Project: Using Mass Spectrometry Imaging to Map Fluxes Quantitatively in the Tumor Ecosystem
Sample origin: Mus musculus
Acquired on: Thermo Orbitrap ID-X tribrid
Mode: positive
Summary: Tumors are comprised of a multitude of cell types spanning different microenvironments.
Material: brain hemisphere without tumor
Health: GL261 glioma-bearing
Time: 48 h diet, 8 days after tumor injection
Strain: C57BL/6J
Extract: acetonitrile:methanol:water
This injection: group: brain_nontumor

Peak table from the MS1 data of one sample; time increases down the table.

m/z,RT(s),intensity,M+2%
682.773,782,7.8e3,-
500.830,782,7.1e3,-
72.081,782,6.4e3,-
324.866,782,5.6e3,-
123.100,782,5.4e3,-
342.876,782,4.9e3,-
113.071,782,4.4e3,-
562.804,782,4.0e3,-
702.747,782,3.9e3,-
618.803,782,3.5e3,-
84.081,782,2.6e3,-
349.876,782,2.3e3,-
462.845,784,3.0e4,-
484.827,784,1.9e4,-
122.095,784,1.6e4,-
568.809,784,6.2e3,-
104.037,784,5.9e3,-
506.809,784,4.2e3,-
546.827,784,4.2e3,-
382.869,784,4.2e3,-
152.082,784,3.7e3,-
652.791,784,3.1e3,-
364.858,784,3.1e3,-
264.895,786,1.3e4,-
173.478,786,1.1e4,-
590.792,786,6.2e3,-
103.075,786,5.0e3,-
736.774,786,4.0e3,-
582.792,786,3.2e3,-
326.867,786,3.1e3,-
498.809,786,2.5e3,-
758.755,786,2.1e3,-
220.932,788,2.6e4,-
454.846,788,1.4e4,-
476.828,788,1.2e4,-
516.846,788,8.2e3,-
560.810,788,8.0e3,-
644.793,788,6.6e3,-
684.811,788,5.9e3,-
432.838,788,5.8e3,-
380.864,788,3.2e3,-
324.878,788,2.5e3,-
852.775,788,2.2e3,-
92.036,790,2.1e4,-
706.793,790,6.6e3,-
190.107,790,5.8e3,-
89.060,790,5.1e3,-
576.819,790,4.2e3,-
277.089,790,4.2e3,-
618.811,790,3.8e3,-
600.828,790,2.9e3,-
812.757,790,2.9e3,-
750.756,790,2.4e3,-
370.863,792,1.7e4,-
261.121,792,9.6e3,-
234.073,792,8.6e3,-
666.775,792,6.1e3,-
100.076,792,6.0e3,-
304.892,792,4.4e3,-
213.070,792,4.3e3,-
728.774,792,3.8e3,-
282.910,792,3.5e3,-
99.067,792,3.1e3,-
534.828,792,2.6e3,-
749.802,792,2.3e3,-
326.873,794,3.9e4,-
392.845,794,2.1e4,-
234.912,794,1.5e4,-
144.927,794,9.4e3,-
88.076,794,6.4e3,-
636.793,794,6.4e3,-
202.921,794,5.6e3,-
193.095,794,5.2e3,-
95.060,794,4.9e3,-
105.045,794,4.5e3,-
175.119,794,4.3e3,-
151.096,794,3.1e3,-
216.066,794,3.0e3,-
733.792,794,2.9e3,-
494.838,794,2.2e3,-
508.847,796,2.4e4,-
486.839,796,2.2e4,-
654.830,796,1.9e4,-
486.865,796,1.8e4,-
738.812,796,7.9e3,-
632.848,796,7.8e3,-
548.866,796,6.5e3,-
760.794,796,6.0e3,-
302.896,796,6.0e3,-
242.912,796,5.0e3,-
299.110,796,4.6e3,-
782.776,796,4.3e3,-
545.819,796,3.8e3,-
603.820,796,3.8e3,-
132.965,796,3.8e3,-
658.775,796,3.7e3,-
790.775,796,3.6e3,-
550.838,796,3.2e3,-
656.801,796,3.0e3,-
713.783,796,2.8e3,-
